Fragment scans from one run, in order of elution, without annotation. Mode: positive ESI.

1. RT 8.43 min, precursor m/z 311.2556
- 165.092 | 0.09
- 209.121 | 0.14
- 237.113 | 0.26
- 255.121 | 0.18
- 293.176 | 0.19
- 295.206 | 0.10
- 309.130 | 0.15
- 309.241 | 0.09
- 309.283 | 0.21
- 311.255 | 1.00

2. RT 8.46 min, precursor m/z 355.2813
- 109.099 | 0.12
- 182.122 | 0.18
- 200.132 | 0.24
- 239.203 | 0.13
- 248.169 | 0.09
- 327.179 | 0.13
- 331.303 | 0.39
- 332.309 | 0.12
- 353.206 | 0.13
- 355.282 | 1.00

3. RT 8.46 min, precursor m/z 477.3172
- 183.139 | 0.36
- 223.204 | 0.08
- 237.229 | 0.08
- 239.201 | 1.00
- 240.204 | 0.26
- 245.185 | 0.08
- 253.215 | 0.18
- 370.656 | 0.06
- 475.311 | 0.06
- 477.315 | 0.47

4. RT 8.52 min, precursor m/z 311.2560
- 109.025 | 0.03
- 111.045 | 0.03
- 153.052 | 0.04
- 181.121 | 0.03
- 209.118 | 0.10
- 237.112 | 0.07
- 255.123 | 0.06
- 309.237 | 0.03
- 309.282 | 0.02
- 311.256 | 1.00

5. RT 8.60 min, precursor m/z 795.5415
- 146.116 | 0.07
- 184.074 | 1.00
- 185.076 | 0.11
- 186.082 | 0.08
- 337.110 | 0.06
- 605.628 | 0.07
- 647.473 | 0.08
- 792.580 | 0.07
- 793.585 | 0.15
- 795.545 | 0.68

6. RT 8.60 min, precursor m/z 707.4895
- 184.074 | 0.25
- 220.123 | 0.09
- 311.261 | 0.12
- 344.360 | 0.14
- 355.285 | 0.09
- 366.136 | 0.08
- 388.257 | 0.12
- 397.272 | 0.11
- 563.512 | 0.10
- 707.491 | 1.00

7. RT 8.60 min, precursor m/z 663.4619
- 184.071 | 0.11
- 223.205 | 0.12
- 311.253 | 0.11
- 312.259 | 0.15
- 337.106 | 0.17
- 360.205 | 0.10
- 364.255 | 0.10
- 373.210 | 0.12
- 388.242 | 0.19
- 663.463 | 1.00

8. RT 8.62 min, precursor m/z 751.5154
- 150.070 | 0.07
- 168.080 | 0.29
- 184.073 | 0.47
- 337.106 | 0.07
- 344.349 | 0.08
- 359.252 | 0.10
- 373.172 | 0.06
- 388.239 | 0.07
- 749.615 | 0.24
- 751.518 | 1.00

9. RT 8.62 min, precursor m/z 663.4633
- 184.075 | 0.12
- 311.254 | 0.28
- 312.257 | 0.06
- 337.103 | 0.11
- 344.353 | 0.08
- 375.292 | 0.08
- 379.185 | 0.09
- 388.241 | 0.08
- 389.254 | 0.06
- 663.463 | 1.00

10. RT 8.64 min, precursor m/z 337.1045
- 119.973 | 0.05
- 121.104 | 0.05
- 129.969 | 0.06
- 162.109 | 0.05
- 165.101 | 0.05
- 293.167 | 0.06
- 312.231 | 0.06
- 317.287 | 0.07
- 320.294 | 0.06
- 337.105 | 1.00

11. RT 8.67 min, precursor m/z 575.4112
- 183.092 | 0.07
- 184.069 | 0.09
- 287.159 | 0.09
- 297.243 | 0.08
- 302.209 | 0.10
- 311.256 | 0.28
- 312.255 | 0.08
- 337.099 | 0.12
- 481.410 | 0.07
- 575.410 | 1.00

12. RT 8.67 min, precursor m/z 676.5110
- 167.102 | 0.08
- 176.106 | 0.06
- 311.255 | 0.08
- 337.099 | 0.12
- 344.358 | 0.07
- 365.131 | 0.09
- 388.245 | 1.00
- 389.250 | 0.17
- 390.307 | 0.06
- 399.212 | 0.08

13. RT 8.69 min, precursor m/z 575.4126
- 293.141 | 0.09
- 293.245 | 0.08
- 297.240 | 0.17
- 300.176 | 0.08
- 302.209 | 0.14
- 311.253 | 0.31
- 337.055 | 0.07
- 337.105 | 0.08
- 573.357 | 0.09
- 575.414 | 1.00

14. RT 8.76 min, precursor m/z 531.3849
- 117.090 | 0.03
- 281.186 | 0.03
- 297.239 | 0.05
- 307.260 | 0.03
- 309.181 | 0.03
- 309.284 | 0.03
- 311.256 | 0.24
- 312.257 | 0.04
- 321.244 | 0.04
- 531.385 | 1.00

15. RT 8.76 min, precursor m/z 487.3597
- 181.161 | 0.04
- 235.221 | 0.04
- 251.198 | 0.04
- 259.202 | 0.07
- 263.190 | 0.06
- 278.098 | 0.04
- 311.254 | 0.03
- 429.345 | 0.03
- 485.111 | 0.14
- 487.360 | 1.00

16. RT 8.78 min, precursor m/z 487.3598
- 185.085 | 0.03
- 204.148 | 0.03
- 267.232 | 0.05
- 394.234 | 0.03
- 415.675 | 0.03
- 440.322 | 0.03
- 485.113 | 0.33
- 485.249 | 0.04
- 485.434 | 0.04
- 487.360 | 1.00

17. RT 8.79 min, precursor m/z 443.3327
- 230.167 | 0.04
- 237.219 | 0.05
- 245.080 | 0.04
- 359.035 | 0.05
- 359.187 | 0.04
- 440.381 | 0.06
- 440.819 | 0.05
- 441.246 | 0.04
- 441.830 | 0.05
- 443.336 | 1.00

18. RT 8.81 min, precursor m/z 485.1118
- 245.190 | 0.13
- 247.219 | 0.12
- 267.234 | 0.13
- 279.223 | 0.13
- 283.180 | 0.10
- 368.183 | 0.10
- 465.376 | 0.17
- 482.414 | 0.11
- 483.332 | 0.11
- 485.112 | 1.00

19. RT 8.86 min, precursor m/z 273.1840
- 152.067 | 0.09
- 157.109 | 0.08
- 171.116 | 0.12
- 189.090 | 0.10
- 202.099 | 0.34
- 230.217 | 0.16
- 231.167 | 0.10
- 233.204 | 0.09
- 271.196 | 0.34
- 273.186 | 1.00

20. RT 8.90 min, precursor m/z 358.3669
- 131.053 | 0.10
- 152.060 | 0.09
- 163.071 | 0.13
- 166.073 | 0.09
- 186.193 | 0.09
- 209.163 | 0.11
- 268.221 | 0.10
- 338.342 | 0.20
- 356.284 | 0.15
- 358.367 | 1.00

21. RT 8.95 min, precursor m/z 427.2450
- 149.023 | 0.11
- 155.186 | 0.08
- 158.120 | 0.07
- 181.102 | 0.08
- 195.040 | 0.07
- 211.211 | 0.06
- 301.139 | 0.06
- 313.772 | 0.07
- 325.344 | 0.07
- 427.245 | 1.00

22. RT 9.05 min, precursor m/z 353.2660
- 125.101 | 0.10
- 282.279 | 0.13
- 295.284 | 0.11
- 313.292 | 0.29
- 331.307 | 0.21
- 332.305 | 0.14
- 338.342 | 1.00
- 339.348 | 0.11
- 351.252 | 0.10
- 353.270 | 0.26

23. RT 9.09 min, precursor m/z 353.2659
- 135.113 | 0.09
- 237.220 | 0.09
- 295.272 | 0.08
- 313.291 | 0.19
- 321.314 | 0.12
- 331.304 | 0.29
- 332.299 | 0.09
- 338.340 | 0.74
- 351.180 | 0.08
- 353.266 | 1.00

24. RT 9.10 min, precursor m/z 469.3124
- 135.132 | 0.07
- 231.172 | 0.11
- 233.082 | 0.15
- 237.221 | 0.39
- 259.207 | 0.24
- 350.253 | 0.14
- 371.299 | 0.08
- 467.314 | 0.13
- 467.346 | 0.10
- 469.312 | 1.00

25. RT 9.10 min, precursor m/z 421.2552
- 149.015 | 0.08
- 184.074 | 0.13
- 274.201 | 0.08
- 311.160 | 0.08
- 315.229 | 0.06
- 381.311 | 0.06
- 400.792 | 0.08
- 419.231 | 0.06
- 419.308 | 0.11
- 421.255 | 1.00

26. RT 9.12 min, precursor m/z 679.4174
- 152.056 | 0.06
- 184.071 | 0.17
- 353.264 | 0.09
- 401.223 | 0.08
- 433.194 | 0.07
- 435.262 | 0.06
- 513.611 | 0.06
- 546.319 | 0.06
- 677.492 | 0.11
- 679.418 | 1.00

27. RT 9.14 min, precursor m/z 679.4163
- 184.073 | 0.17
- 337.104 | 0.08
- 365.143 | 0.07
- 384.198 | 0.07
- 399.273 | 0.07
- 413.250 | 0.06
- 490.247 | 0.08
- 629.613 | 0.06
- 677.477 | 0.09
- 679.416 | 1.00

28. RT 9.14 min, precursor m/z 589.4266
- 259.197 | 0.08
- 297.246 | 0.08
- 333.168 | 0.08
- 335.173 | 0.07
- 337.106 | 0.18
- 337.308 | 0.10
- 338.107 | 0.11
- 339.233 | 0.11
- 347.245 | 0.07
- 589.426 | 1.00

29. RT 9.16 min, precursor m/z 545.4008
- 267.234 | 0.14
- 273.216 | 0.08
- 278.188 | 0.07
- 282.277 | 0.10
- 295.206 | 0.07
- 297.228 | 0.11
- 337.048 | 0.07
- 436.941 | 0.07
- 531.268 | 0.10
- 545.404 | 1.00

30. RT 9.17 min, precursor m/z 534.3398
- 251.238 | 1.00
- 252.240 | 0.27
- 273.218 | 0.31
- 283.208 | 0.15
- 285.218 | 0.37
- 289.213 | 0.16
- 290.215 | 0.11
- 301.142 | 0.11
- 375.211 | 0.12
- 534.338 | 0.45

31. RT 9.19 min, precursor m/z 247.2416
- 61.089 | 0.52
- 95.084 | 0.72
- 123.081 | 0.65
- 125.095 | 0.65
- 133.069 | 0.50
- 135.126 | 0.54
- 136.087 | 1.00
- 137.096 | 0.54
- 149.096 | 0.54
- 203.177 | 0.51

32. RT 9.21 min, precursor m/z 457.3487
- 182.190 | 0.06
- 184.075 | 0.05
- 189.127 | 0.06
- 209.193 | 0.08
- 237.221 | 0.05
- 251.236 | 0.08
- 311.251 | 0.06
- 454.304 | 0.06
- 455.190 | 0.09
- 457.350 | 1.00

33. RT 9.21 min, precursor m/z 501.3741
- 233.226 | 0.03
- 249.221 | 0.04
- 251.201 | 0.04
- 251.238 | 1.00
- 252.241 | 0.22
- 253.245 | 0.05
- 263.237 | 0.03
- 273.215 | 0.03
- 499.348 | 0.02
- 501.376 | 0.15

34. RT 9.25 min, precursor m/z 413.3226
- 135.043 | 0.04
- 153.056 | 0.06
- 172.059 | 0.06
- 213.223 | 0.05
- 227.128 | 0.10
- 284.185 | 0.05
- 297.239 | 0.04
- 402.291 | 0.04
- 411.174 | 0.05
- 413.325 | 1.00

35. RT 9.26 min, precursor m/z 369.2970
- 121.111 | 0.03
- 236.155 | 0.03
- 251.240 | 0.03
- 327.228 | 0.02
- 333.278 | 0.02
- 355.165 | 0.03
- 369.299 | 1.00

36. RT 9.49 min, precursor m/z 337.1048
- 152.051 | 0.06
- 169.160 | 0.04
- 183.010 | 0.04
- 280.264 | 0.05
- 283.912 | 0.04
- 293.174 | 0.04
- 318.885 | 0.05
- 335.124 | 0.04
- 335.296 | 0.08
- 337.105 | 1.00

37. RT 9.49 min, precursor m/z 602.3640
- 228.136 | 0.10
- 246.147 | 0.07
- 274.149 | 0.10
- 275.143 | 0.10
- 292.153 | 0.21
- 337.111 | 0.13
- 370.190 | 0.08
- 482.310 | 0.08
- 542.346 | 0.10
- 602.367 | 1.00

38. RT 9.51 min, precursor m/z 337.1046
- 93.070 | 0.05
- 105.036 | 0.06
- 151.106 | 0.05
- 319.307 | 0.04
- 320.307 | 0.05
- 335.180 | 0.07
- 335.296 | 0.08
- 337.106 | 1.00

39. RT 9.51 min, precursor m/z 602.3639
- 228.136 | 0.17
- 256.134 | 0.18
- 274.142 | 0.22
- 292.158 | 0.24
- 293.163 | 0.17
- 370.199 | 0.17
- 430.213 | 0.19
- 542.347 | 0.20
- 543.335 | 0.28
- 602.365 | 1.00

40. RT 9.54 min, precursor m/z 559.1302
- 225.059 | 0.06
- 226.060 | 0.03
- 287.008 | 0.05
- 357.066 | 0.03
- 371.102 | 0.04
- 372.109 | 0.03
- 373.098 | 0.07
- 374.098 | 0.06
- 398.384 | 0.04
- 559.131 | 1.00

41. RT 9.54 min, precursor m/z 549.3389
- 223.062 | 0.31
- 225.039 | 0.09
- 258.148 | 0.13
- 265.063 | 0.11
- 285.003 | 0.16
- 355.070 | 0.09
- 377.188 | 0.10
- 489.313 | 0.10
- 546.375 | 0.11
- 549.337 | 1.00

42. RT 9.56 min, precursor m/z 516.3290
- 174.129 | 0.06
- 202.121 | 0.11
- 220.134 | 0.08
- 248.129 | 0.10
- 249.136 | 0.05
- 344.184 | 0.11
- 404.206 | 0.06
- 456.310 | 0.06
- 457.308 | 0.07
- 516.330 | 1.00

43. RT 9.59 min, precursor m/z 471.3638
- 265.659 | 0.06
- 469.301 | 0.04
- 471.366 | 1.00

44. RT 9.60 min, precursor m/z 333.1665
- 109.064 | 0.06
- 109.104 | 0.10
- 123.119 | 0.06
- 137.135 | 0.06
- 149.060 | 0.27
- 175.070 | 0.06
- 265.255 | 0.06
- 270.241 | 0.06
- 331.151 | 0.06
- 333.169 | 1.00

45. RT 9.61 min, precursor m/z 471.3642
- 331.228 | 0.05
- 469.231 | 0.07
- 469.291 | 0.16
- 469.343 | 0.09
- 471.365 | 1.00

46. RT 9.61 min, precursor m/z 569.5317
- 149.021 | 0.15
- 159.083 | 0.11
- 299.247 | 0.09
- 317.246 | 0.10
- 331.302 | 0.09
- 333.196 | 0.12
- 481.214 | 0.14
- 551.516 | 0.10
- 567.363 | 0.09
- 569.532 | 1.00

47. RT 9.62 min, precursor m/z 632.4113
- 269.106 | 0.73
- 333.171 | 0.41
- 337.102 | 0.46
- 348.145 | 0.35
- 351.103 | 0.36
- 403.213 | 0.51
- 460.257 | 0.34
- 463.228 | 0.51
- 572.393 | 0.37
- 632.410 | 1.00

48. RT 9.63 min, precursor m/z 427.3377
- 152.055 | 0.06
- 184.073 | 0.05
- 196.127 | 0.08
- 294.972 | 0.10
- 351.770 | 0.07
- 425.195 | 0.05
- 425.341 | 0.06
- 427.339 | 1.00

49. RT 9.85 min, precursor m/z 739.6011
- 184.073 | 0.12
- 188.152 | 0.02
- 213.174 | 0.02
- 255.878 | 0.01
- 266.270 | 0.02
- 381.297 | 1.00
- 382.301 | 0.24
- 385.234 | 0.05
- 386.240 | 0.03
- 400.275 | 0.02

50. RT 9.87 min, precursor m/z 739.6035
- 168.076 | 0.04
- 184.074 | 0.35
- 209.116 | 0.04
- 341.293 | 0.04
- 381.297 | 1.00
- 382.302 | 0.28
- 383.313 | 0.05
- 385.235 | 0.11
- 736.403 | 0.05
- 736.442 | 0.05

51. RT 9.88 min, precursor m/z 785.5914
- 168.077 | 0.08
- 184.073 | 1.00
- 185.079 | 0.08
- 199.149 | 0.07
- 337.106 | 0.06
- 500.262 | 0.06
- 501.271 | 0.09
- 781.566 | 0.07
- 783.600 | 0.09
- 785.599 | 0.08

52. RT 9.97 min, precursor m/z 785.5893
- 125.000 | 0.13
- 184.074 | 1.00
- 185.076 | 0.14
- 359.261 | 0.13
- 500.270 | 0.10
- 576.503 | 0.11
- 605.554 | 0.12
- 782.580 | 0.09
- 783.565 | 0.08
- 785.596 | 0.23

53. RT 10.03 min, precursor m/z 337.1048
- 198.183 | 0.03
- 204.185 | 0.03
- 237.085 | 0.03
- 249.218 | 0.03
- 263.238 | 0.03
- 293.179 | 0.04
- 319.301 | 0.08
- 320.304 | 0.03
- 335.182 | 0.04
- 337.106 | 1.00

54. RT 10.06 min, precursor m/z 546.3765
- 139.072 | 0.14
- 167.070 | 0.12
- 179.071 | 0.12
- 207.065 | 0.17
- 371.342 | 0.12
- 434.238 | 0.15
- 467.321 | 0.13
- 543.424 | 0.15
- 544.361 | 0.23
- 546.375 | 1.00

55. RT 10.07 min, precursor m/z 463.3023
- 113.057 | 0.02
- 135.151 | 0.02
- 184.104 | 0.02
- 209.154 | 0.02
- 227.216 | 0.03
- 351.179 | 0.04
- 396.393 | 0.03
- 447.778 | 0.02
- 460.326 | 0.04
- 463.302 | 1.00

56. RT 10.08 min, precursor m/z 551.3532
- 137.062 | 0.14
- 167.072 | 0.10
- 184.075 | 0.08
- 185.081 | 0.11
- 225.073 | 0.14
- 377.192 | 0.12
- 439.230 | 0.13
- 549.341 | 1.00
- 549.507 | 0.18
- 551.355 | 0.77

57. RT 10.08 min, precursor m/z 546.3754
- 161.061 | 0.20
- 183.071 | 0.25
- 185.081 | 0.15
- 225.076 | 0.13
- 245.102 | 0.12
- 305.292 | 0.12
- 434.252 | 0.25
- 544.360 | 0.51
- 544.422 | 0.14
- 546.375 | 1.00

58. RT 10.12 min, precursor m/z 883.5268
- 184.071 | 0.24
- 268.088 | 0.08
- 385.271 | 0.08
- 528.318 | 0.10
- 567.258 | 0.08
- 577.392 | 0.08
- 605.356 | 0.08
- 625.528 | 0.09
- 879.582 | 0.08
- 883.532 | 1.00

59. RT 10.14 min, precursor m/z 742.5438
- 181.156 | 0.12
- 184.074 | 1.00
- 290.246 | 0.19
- 563.489 | 0.19
- 601.514 | 0.09
- 603.534 | 0.13
- 653.477 | 0.13
- 685.465 | 0.09
- 724.536 | 0.08
- 740.523 | 0.27

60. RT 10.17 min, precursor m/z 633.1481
- 227.049 | 0.06
- 248.129 | 0.17
- 266.137 | 0.07
- 285.011 | 0.08
- 293.170 | 0.17
- 357.076 | 0.06
- 372.100 | 0.06
- 373.099 | 0.19
- 631.408 | 0.23
- 633.150 | 1.00

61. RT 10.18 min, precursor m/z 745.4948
- 168.078 | 0.42
- 184.073 | 1.00
- 185.073 | 0.17
- 277.155 | 0.13
- 439.226 | 0.12
- 663.491 | 0.10
- 685.469 | 0.10
- 686.476 | 0.12
- 742.569 | 0.14
- 745.495 | 0.58

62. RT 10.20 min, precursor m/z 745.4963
- 124.999 | 0.14
- 152.056 | 0.13
- 168.079 | 0.23
- 184.074 | 1.00
- 185.078 | 0.17
- 573.387 | 0.15
- 685.474 | 0.24
- 686.527 | 0.12
- 742.531 | 0.14
- 745.494 | 0.47

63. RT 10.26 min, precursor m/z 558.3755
- 197.083 | 0.10
- 208.135 | 0.07
- 236.128 | 0.14
- 276.120 | 0.07
- 306.174 | 0.07
- 446.251 | 0.17
- 447.249 | 0.12
- 448.271 | 0.17
- 539.524 | 0.09
- 558.378 | 1.00

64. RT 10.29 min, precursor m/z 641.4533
- 121.015 | 0.38
- 216.137 | 0.56
- 234.147 | 0.60
- 280.154 | 0.73
- 340.175 | 0.44
- 474.280 | 0.83
- 477.320 | 0.61
- 586.408 | 0.58
- 639.429 | 0.63
- 641.445 | 1.00

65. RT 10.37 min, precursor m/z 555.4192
- 208.134 | 0.16
- 236.131 | 0.41
- 237.128 | 0.16
- 254.139 | 0.24
- 279.154 | 0.18
- 366.264 | 0.23
- 367.268 | 0.13
- 391.279 | 0.20
- 392.285 | 0.14
- 555.412 | 1.00

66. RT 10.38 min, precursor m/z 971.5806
- 369.204 | 0.20
- 474.356 | 0.13
- 659.457 | 0.17
- 734.433 | 0.18
- 735.441 | 0.12
- 938.583 | 0.36
- 939.593 | 0.26
- 953.573 | 0.12
- 967.631 | 0.14
- 971.582 | 1.00

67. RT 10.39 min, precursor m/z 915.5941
- 184.073 | 0.04
- 203.109 | 0.03
- 259.170 | 1.00
- 260.173 | 0.26
- 637.402 | 0.03
- 803.473 | 0.04
- 859.536 | 0.07
- 897.584 | 0.04
- 898.590 | 0.05
- 915.605 | 0.04

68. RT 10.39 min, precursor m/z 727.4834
- 184.074 | 0.32
- 333.160 | 0.08
- 335.178 | 0.07
- 337.105 | 1.00
- 338.107 | 0.36
- 343.201 | 0.10
- 361.207 | 0.11
- 388.244 | 0.10
- 413.265 | 0.10
- 727.484 | 0.40

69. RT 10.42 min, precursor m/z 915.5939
- 184.077 | 0.07
- 219.171 | 0.08
- 259.170 | 1.00
- 260.173 | 0.31
- 413.262 | 0.08
- 523.500 | 0.07
- 651.518 | 0.06
- 803.472 | 0.07
- 843.525 | 0.06
- 897.592 | 0.06

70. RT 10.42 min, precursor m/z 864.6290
- 184.073 | 0.09
- 393.296 | 0.06
- 413.261 | 0.14
- 472.338 | 0.14
- 473.336 | 0.06
- 474.354 | 1.00
- 475.359 | 0.38
- 476.363 | 0.06
- 477.318 | 0.40
- 478.321 | 0.10

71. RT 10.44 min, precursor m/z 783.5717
- 184.074 | 0.22
- 279.153 | 0.05
- 301.143 | 0.11
- 391.282 | 0.79
- 392.286 | 0.23
- 393.296 | 0.22
- 394.298 | 0.04
- 413.267 | 1.00
- 414.270 | 0.29
- 415.270 | 0.06

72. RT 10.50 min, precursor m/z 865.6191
- 184.076 | 0.10
- 413.267 | 0.07
- 486.356 | 0.15
- 487.383 | 0.07
- 494.816 | 0.08
- 572.397 | 0.11
- 684.990 | 0.08
- 862.623 | 0.17
- 863.505 | 0.09
- 865.622 | 1.00

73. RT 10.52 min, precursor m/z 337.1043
- 92.970 | 0.06
- 151.098 | 0.06
- 152.056 | 0.05
- 221.225 | 0.07
- 293.168 | 0.08
- 335.178 | 0.08
- 335.210 | 0.04
- 335.294 | 0.08
- 337.105 | 1.00

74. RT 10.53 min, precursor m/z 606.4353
- 189.127 | 0.15
- 217.120 | 0.14
- 235.133 | 0.15
- 258.153 | 0.18
- 276.159 | 0.33
- 304.152 | 0.12
- 336.183 | 0.13
- 364.177 | 0.17
- 434.294 | 0.11
- 606.435 | 1.00

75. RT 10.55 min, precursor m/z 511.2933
- 99.898 | 0.07
- 237.172 | 0.06
- 508.361 | 0.04
- 509.233 | 0.07
- 509.280 | 0.08
- 509.363 | 0.16
- 511.293 | 1.00

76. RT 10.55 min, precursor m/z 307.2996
- 153.126 | 0.09
- 182.165 | 0.04
- 253.859 | 0.06
- 276.267 | 0.06
- 291.159 | 0.06
- 305.165 | 0.06
- 305.297 | 0.21
- 307.301 | 1.00

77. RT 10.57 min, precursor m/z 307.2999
- 92.056 | 0.07
- 153.128 | 0.06
- 169.142 | 0.07
- 262.187 | 0.07
- 292.193 | 0.05
- 304.301 | 0.06
- 305.162 | 0.08
- 305.243 | 0.10
- 305.296 | 0.19
- 307.300 | 1.00

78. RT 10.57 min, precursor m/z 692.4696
- 152.057 | 0.10
- 184.077 | 0.10
- 256.152 | 0.13
- 284.141 | 0.15
- 498.345 | 0.11
- 632.445 | 0.21
- 688.514 | 0.10
- 689.518 | 0.15
- 690.517 | 0.13
- 692.470 | 1.00

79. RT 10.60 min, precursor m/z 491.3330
- 141.135 | 0.05
- 379.211 | 0.09
- 429.193 | 0.08
- 488.348 | 0.05
- 488.836 | 0.06
- 489.320 | 0.08
- 491.333 | 1.00

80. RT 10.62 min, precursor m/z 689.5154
- 184.072 | 0.11
- 354.277 | 0.05
- 361.331 | 0.05
- 450.279 | 0.06
- 539.525 | 0.06
- 547.501 | 0.07
- 686.577 | 0.07
- 687.423 | 0.05
- 687.493 | 0.06
- 689.516 | 1.00

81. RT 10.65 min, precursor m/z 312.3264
- 149.030 | 0.05
- 149.060 | 0.11
- 153.058 | 0.07
- 171.115 | 0.07
- 175.044 | 0.05
- 209.119 | 0.08
- 237.111 | 0.11
- 272.266 | 0.07
- 286.801 | 0.05
- 312.326 | 1.00

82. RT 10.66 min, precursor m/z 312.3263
- 102.092 | 0.05
- 116.109 | 0.07
- 149.058 | 0.07
- 171.115 | 0.04
- 191.106 | 0.04
- 209.119 | 0.19
- 237.116 | 0.06
- 255.129 | 0.07
- 271.264 | 0.10
- 312.328 | 1.00

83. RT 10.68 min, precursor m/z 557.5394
- 121.115 | 0.11
- 319.312 | 0.21
- 331.312 | 0.16
- 522.493 | 0.12
- 539.530 | 0.53
- 540.535 | 0.21
- 554.557 | 0.26
- 555.389 | 0.13
- 555.554 | 0.15
- 557.542 | 1.00

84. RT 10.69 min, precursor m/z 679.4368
- 152.059 | 0.09
- 193.085 | 0.11
- 221.081 | 0.12
- 237.079 | 0.14
- 239.089 | 0.19
- 279.091 | 0.13
- 676.562 | 0.08
- 677.425 | 0.70
- 677.495 | 1.00
- 679.436 | 0.45

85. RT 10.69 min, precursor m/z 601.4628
- 322.167 | 0.16
- 359.345 | 0.09
- 421.252 | 0.08
- 434.289 | 0.10
- 580.566 | 0.08
- 581.582 | 0.08
- 598.449 | 0.09
- 598.594 | 0.17
- 599.605 | 0.08
- 601.461 | 1.00

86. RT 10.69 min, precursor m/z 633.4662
- 200.105 | 0.05
- 316.179 | 0.05
- 381.202 | 0.07
- 521.291 | 0.07
- 577.461 | 0.06
- 579.562 | 0.07
- 597.573 | 0.08
- 628.495 | 0.05
- 631.430 | 0.08
- 633.469 | 1.00

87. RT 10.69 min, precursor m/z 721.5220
- 184.074 | 0.31
- 185.075 | 0.10
- 333.175 | 0.06
- 566.543 | 0.07
- 685.425 | 0.07
- 718.554 | 0.09
- 718.595 | 0.21
- 719.488 | 0.13
- 719.604 | 0.07
- 721.523 | 1.00

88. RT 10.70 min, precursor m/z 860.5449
- 184.074 | 0.34
- 275.132 | 0.13
- 337.106 | 0.12
- 360.175 | 0.16
- 362.180 | 0.12
- 372.178 | 0.14
- 800.530 | 0.35
- 801.517 | 0.12
- 858.541 | 0.44
- 860.551 | 1.00

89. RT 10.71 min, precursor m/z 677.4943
- 152.056 | 0.08
- 193.084 | 0.09
- 221.086 | 0.07
- 237.075 | 0.07
- 239.093 | 0.13
- 279.085 | 0.10
- 614.464 | 0.07
- 674.455 | 0.15
- 675.464 | 0.12
- 677.494 | 1.00

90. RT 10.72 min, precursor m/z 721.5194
- 135.028 | 0.07
- 184.073 | 0.42
- 546.493 | 0.07
- 717.558 | 0.10
- 718.556 | 0.09
- 718.610 | 0.11
- 719.462 | 0.18
- 719.568 | 0.11
- 719.612 | 0.14
- 721.521 | 1.00

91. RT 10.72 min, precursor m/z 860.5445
- 163.146 | 0.13
- 184.073 | 0.36
- 285.102 | 0.12
- 360.178 | 0.21
- 527.297 | 0.11
- 798.510 | 0.11
- 800.532 | 0.18
- 804.528 | 0.10
- 858.525 | 0.40
- 860.545 | 1.00

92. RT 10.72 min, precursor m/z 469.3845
- 141.026 | 0.03
- 245.071 | 0.02
- 467.335 | 0.04
- 469.386 | 1.00

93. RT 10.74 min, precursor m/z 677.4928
- 99.040 | 0.06
- 239.094 | 0.09
- 294.135 | 0.05
- 365.123 | 0.05
- 421.258 | 0.05
- 477.327 | 0.05
- 525.516 | 0.07
- 674.460 | 0.10
- 675.468 | 0.09
- 677.494 | 1.00

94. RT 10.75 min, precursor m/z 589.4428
- 167.069 | 0.09
- 185.084 | 0.08
- 193.055 | 0.08
- 195.066 | 0.12
- 213.078 | 0.20
- 399.275 | 0.08
- 421.259 | 0.07
- 533.393 | 0.08
- 587.414 | 0.07
- 589.442 | 1.00

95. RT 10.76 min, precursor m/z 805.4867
- 163.112 | 0.26
- 184.075 | 0.50
- 415.176 | 0.76
- 416.180 | 0.40
- 471.238 | 0.88
- 527.303 | 1.00
- 528.304 | 0.35
- 581.233 | 0.33
- 637.299 | 0.41
- 693.366 | 0.43

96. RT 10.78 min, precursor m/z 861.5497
- 415.177 | 0.65
- 416.178 | 0.19
- 471.237 | 0.61
- 527.300 | 1.00
- 528.304 | 0.21
- 637.300 | 0.22
- 693.363 | 0.40
- 694.365 | 0.21
- 731.414 | 0.20
- 749.425 | 0.39

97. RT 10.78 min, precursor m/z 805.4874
- 149.061 | 0.21
- 163.110 | 0.24
- 184.074 | 1.00
- 415.175 | 0.45
- 471.235 | 0.60
- 472.241 | 0.23
- 527.299 | 0.53
- 637.298 | 0.27
- 638.298 | 0.20
- 694.366 | 0.34

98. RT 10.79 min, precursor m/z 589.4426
- 156.079 | 0.03
- 186.091 | 0.03
- 211.060 | 0.06
- 213.074 | 0.03
- 419.240 | 0.03
- 479.262 | 0.05
- 480.260 | 0.04
- 586.568 | 0.04
- 587.519 | 0.03
- 589.444 | 1.00

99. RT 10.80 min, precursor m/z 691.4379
- 205.087 | 0.20
- 223.097 | 0.10
- 233.082 | 0.16
- 251.093 | 0.56
- 252.095 | 0.11
- 269.104 | 0.12
- 519.291 | 0.12
- 631.416 | 0.14
- 688.473 | 0.15
- 691.438 | 1.00

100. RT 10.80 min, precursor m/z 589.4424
- 156.077 | 0.03
- 165.057 | 0.02
- 193.048 | 0.03
- 211.060 | 0.05
- 419.242 | 0.03
- 463.299 | 0.04
- 479.261 | 0.05
- 531.368 | 0.03
- 587.531 | 0.04
- 589.442 | 1.00

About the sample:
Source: Tunicata
Instrument: Bruker Maxis qTOF
Study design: Extracts of South African tunicates were profiled by LC-MS/MS for molecular networking. The runs are individual collected specimens with no designed comparison.
Preparation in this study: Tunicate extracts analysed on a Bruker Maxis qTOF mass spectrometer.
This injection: material: tunicate extract; setting: South Africa marine collection; method: Bruker Maxis qTOF
Study: South African Tunicate Collection
Keywords: Tunicates
MassIVE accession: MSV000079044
